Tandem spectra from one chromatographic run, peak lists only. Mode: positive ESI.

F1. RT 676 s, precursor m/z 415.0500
major	88.0247 116.0564
moderate	117.0598 172.1205
minor	59.9935 89.0265 118.0531 128.1465 173.1205 211.9700

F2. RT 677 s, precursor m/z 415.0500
major	88.0252 116.0564
moderate	172.1206
minor	59.9930 89.0293 117.0592 118.0534 128.1472

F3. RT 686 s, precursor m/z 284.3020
major	284.3015
moderate	72.0469 102.0944 116.1111 130.1259
minor	81.0740 85.1036 100.0796 117.1141 144.1436

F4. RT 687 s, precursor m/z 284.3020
major	284.3015
moderate	72.0476 100.0789 102.0945 116.1107 130.1263
minor	85.1046 114.0939 117.1127 144.1426

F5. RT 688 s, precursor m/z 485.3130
major	485.3130
moderate	59.9899 79.0607 105.0764 106.0692 124.0827 252.0919 352.3207 361.2146 423.3102

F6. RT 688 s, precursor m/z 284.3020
major	284.3014
moderate	72.0476 100.0791 102.0949 116.1107 130.1266
minor	71.0885 85.1050 114.0946 144.1434

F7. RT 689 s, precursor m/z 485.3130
major	254.1363 371.2419 485.3151
moderate	129.0719 133.0323 148.0606 179.1203 361.2224 467.3016 469.1916

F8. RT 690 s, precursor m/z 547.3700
major	403.2531 547.3709
moderate	345.2112 404.2559
minor	187.0764 287.1701 303.1649 346.2116 361.2064 405.2592

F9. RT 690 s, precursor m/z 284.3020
major	284.3019
moderate	72.0476 100.0789 102.0953 116.1105 130.1276
minor	87.0730 101.0814 106.0889 117.1159

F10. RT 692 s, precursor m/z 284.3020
major	284.3014
moderate	102.0948 116.1096
minor	72.0480 88.0775 100.0801 106.0897 114.0944 130.1282 144.1419

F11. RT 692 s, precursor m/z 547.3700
major	403.2537 547.3713
moderate	345.2123 404.2587
minor	187.0791 303.1646 346.2149 361.2055 363.2209 405.2627

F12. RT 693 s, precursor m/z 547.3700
major	403.2534 547.3709
moderate	345.2102 404.2577
minor	187.0766 298.3533 303.1618 346.2115 361.2053 405.2631

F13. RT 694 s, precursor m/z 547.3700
major	403.2531 547.3702
moderate	345.2101 404.2574
minor	187.0784 303.1632 346.2139 347.2177 361.2073 405.2604

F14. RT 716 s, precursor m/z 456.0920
major	456.0912
moderate	77.0431 117.0749 121.0606 145.1008 172.0337 173.1388 177.1305 220.1207 318.2212

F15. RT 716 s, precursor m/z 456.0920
major	456.0905
moderate	81.0435 120.0848 240.0628 253.1826 260.2425 298.1317 339.3180
minor	121.0684 136.0639

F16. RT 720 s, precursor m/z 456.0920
major	93.0150 120.0870 133.1049 177.1345 196.1183 210.1882 230.1114 230.2725 326.9709 383.9887

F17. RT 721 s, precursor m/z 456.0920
major	456.0914
moderate	107.0892 149.0330 150.0291 208.1253 210.1358 213.0732 236.0763 286.0963 402.1294

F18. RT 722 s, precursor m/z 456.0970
major	456.0905
moderate	116.0536 120.0851 143.0881 186.1072 197.0951 252.1272 295.2154 372.0642 410.3312

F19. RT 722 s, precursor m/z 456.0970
major	79.0543 85.0357 109.1003 119.0871 158.9738 177.1270 213.1226 233.0890 261.8786 349.4143

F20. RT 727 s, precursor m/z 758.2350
major	147.0694 221.0899 281.0574 341.0253
moderate	149.0494 207.0374 267.0067 282.0578 326.9734 342.0259

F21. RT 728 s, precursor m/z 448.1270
major	406.1158
moderate	141.9823 266.9782 292.9814 306.9962 364.1034 388.1057 390.0868 407.1183 408.1125

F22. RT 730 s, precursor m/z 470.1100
major	116.0568 172.1210 470.1117
moderate	119.0878 137.0992 165.0916 173.1210 377.0637 428.0845
minor	294.9695

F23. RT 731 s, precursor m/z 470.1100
major	116.0555 172.1194 470.1131
moderate	117.0606 118.0766 165.0952 365.1051 376.0657
minor	119.0866 268.0315

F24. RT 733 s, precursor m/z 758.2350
major	147.0701 221.0901 281.0576 341.0251
moderate	149.0499 207.0374 267.0056 282.0580 326.9732 342.0260

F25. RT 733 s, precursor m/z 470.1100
major	172.1180 470.1129
moderate	116.0565 128.1480 136.0621 165.0924 185.1478 207.1105 282.2723 376.0731

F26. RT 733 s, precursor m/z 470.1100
major	172.1188 470.1089
moderate	88.0781 116.0585 165.0981 173.1189 269.1234
minor	117.0602 425.9954 429.0946

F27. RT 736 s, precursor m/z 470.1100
major	470.1109
moderate	116.0556 172.1213
minor	81.0720 102.0687 132.0417 137.0991 165.0932 207.1064 230.1080

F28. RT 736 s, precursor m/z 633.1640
major	633.1619
minor	165.1101 285.0500 392.1100 428.1034 576.8872

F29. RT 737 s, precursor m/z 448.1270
major	406.1136
moderate	141.9820 266.9773 292.9805 305.9886 364.1031 388.1031 390.0844 407.1165 408.1116

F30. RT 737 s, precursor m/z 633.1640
major	633.1608
minor	130.0792 136.0624 246.1281 264.2780 267.0244 332.1273 576.3853 576.8956 591.4238

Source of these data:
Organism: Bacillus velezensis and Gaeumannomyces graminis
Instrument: Xevo G2 Q-Tof
Preparation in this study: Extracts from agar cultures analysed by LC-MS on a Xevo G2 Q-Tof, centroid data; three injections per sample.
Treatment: co-culture with G. graminis
Setting: interaction zone
Dataset: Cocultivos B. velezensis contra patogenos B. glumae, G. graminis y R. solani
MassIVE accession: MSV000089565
